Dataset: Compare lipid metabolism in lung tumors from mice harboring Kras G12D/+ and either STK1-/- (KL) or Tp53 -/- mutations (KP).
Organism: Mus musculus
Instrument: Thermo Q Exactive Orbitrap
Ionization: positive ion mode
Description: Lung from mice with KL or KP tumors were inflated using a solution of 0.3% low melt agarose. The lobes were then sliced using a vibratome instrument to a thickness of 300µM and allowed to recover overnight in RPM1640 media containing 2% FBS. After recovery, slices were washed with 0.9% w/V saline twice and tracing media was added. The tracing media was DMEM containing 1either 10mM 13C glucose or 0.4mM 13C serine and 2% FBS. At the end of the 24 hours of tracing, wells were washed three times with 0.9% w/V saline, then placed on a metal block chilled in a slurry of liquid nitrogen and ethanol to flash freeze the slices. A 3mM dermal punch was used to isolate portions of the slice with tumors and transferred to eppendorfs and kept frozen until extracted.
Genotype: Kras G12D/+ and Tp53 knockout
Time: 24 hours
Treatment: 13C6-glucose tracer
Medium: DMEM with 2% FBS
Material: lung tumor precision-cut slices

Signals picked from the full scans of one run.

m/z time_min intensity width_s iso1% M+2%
861.681 13.59 5.0e6 8 62 -
845.721 13.59 2.4e6 6 47 -
568.530 13.59 2.1e6 6 51 -
954.751 13.59 1.2e6 11 - -
850.670 13.60 6.4e6 8 53 -
875.656 13.60 4.5e6 36 - -
812.698 13.60 4.1e6 5 - -
647.501 13.60 2.7e6 6 34 -
650.644 13.60 1.9e6 6 - -
806.705 13.60 1.4e6 9 - -
914.723 13.61 2.9e6 15 75 30
793.698 13.61 4.3e6 7 - -
780.672 13.61 1.6e6 4 48 -
761.589 13.61 1.5e6 7 - -
1266.204 13.61 1.0e6 5 79 -
798.682 13.62 4.3e6 5 43 -
1501.348 13.62 2.5e6 6 102 62
832.241 13.62 2.3e6 6 71 57
862.744 13.62 1.6e6 5 67 -
786.692 13.62 1.5e6 5 - -
596.598 13.63 1.0e7 6 45 17
856.723 13.63 3.9e6 5 43 15
598.540 13.63 2.8e6 7 - -
667.588 13.63 1.6e6 6 - -
618.516 13.63 1.5e6 5 - -
1479.367 13.63 1.0e6 6 - -
650.572 13.63 9.7e5 7 - -
859.726 13.64 9.4e6 7 62 17
595.530 13.64 4.3e6 7 40 -
620.522 13.64 2.5e6 6 - -
848.615 13.64 2.2e6 6 39 -
652.633 13.64 1.5e6 5 - -
705.661 13.65 2.7e6 6 53 -
890.663 13.65 2.5e6 7 84 -
759.638 13.65 1.2e6 8 55 -
1292.220 13.66 1.2e7 5 98 49
1314.202 13.66 5.1e6 4 103 55
610.592 13.66 4.8e6 6 45 -
826.669 13.66 4.0e6 13 59 -
684.569 13.66 3.7e6 6 41 -
617.512 13.66 3.1e6 8 - -
1480.370 13.66 1.5e6 6 - -
599.543 13.66 1.3e6 6 - -
826.737 13.66 1.1e6 8 - -
874.632 13.67 2.6e6 6 65 -
773.654 13.67 1.2e6 9 72 -
847.758 13.67 1.1e6 25 - -
845.674 13.68 9.8e6 10 56 26
820.717 13.68 5.5e6 7 - -
864.646 13.68 1.2e6 12 - -
864.708 13.68 1.1e6 15 - -
886.818 13.68 9.2e5 15 - -
640.624 13.68 7.3e6 6 42 10
1076.789 13.68 1.3e6 6 72 -
570.546 13.69 5.1e6 9 39 -
827.740 13.69 2.0e6 6 - -
824.670 13.69 1.8e6 8 - -
829.747 13.69 1.4e6 6 - -
1630.392 13.69 1.3e6 5 - -
824.730 13.69 9.4e5 5 - -
837.682 13.70 9.4e6 7 50 -
821.720 13.70 5.1e6 7 44 -
553.519 13.70 4.9e6 9 34 -
688.577 13.70 2.5e6 5 - -
536.512 13.70 2.1e6 9 - -
825.734 13.70 1.7e6 8 - -
1616.377 13.70 1.1e6 5 71 -
1002.773 13.70 1.1e6 12 - -
833.759 13.70 1.0e6 4 - -
929.818 13.70 1.0e6 6 - -
807.705 13.71 1.0e6 7 - -
669.546 13.72 2.4e6 7 63 -
689.581 13.73 1.2e7 6 42 9
824.616 13.73 8.0e6 7 50 -
535.509 13.73 5.1e6 9 - -
823.666 13.73 3.6e6 8 - -
823.727 13.73 1.9e6 7 - -
1631.397 13.73 1.0e6 6 68 -
831.754 13.73 9.7e5 7 - -
916.680 13.74 5.4e6 7 63 -
647.572 13.74 3.8e6 5 - -
610.528 13.74 1.3e6 7 - -
691.527 13.74 1.2e6 6 59 -
639.475 13.74 1.1e6 6 - -
672.555 13.74 1.1e6 5 61 -
789.618 13.74 9.6e5 5 - -
622.614 13.74 1.0e7 6 44 16
623.501 13.74 7.0e6 6 50 -
608.598 13.74 4.3e6 7 50 -
651.535 13.74 2.8e6 7 52 -
877.726 13.74 1.3e6 16 73 -
665.491 13.74 1.2e6 5 - -
660.558 13.74 1.1e6 7 - -
870.676 13.74 1.0e6 6 - -
649.517 13.75 7.7e6 6 52 -
1052.790 13.75 1.2e6 7 88 -
865.714 13.75 1.1e6 15 - -
974.818 13.75 9.7e5 23 - -
866.664 13.76 8.6e6 7 55 -
668.561 13.76 6.9e6 6 47 -
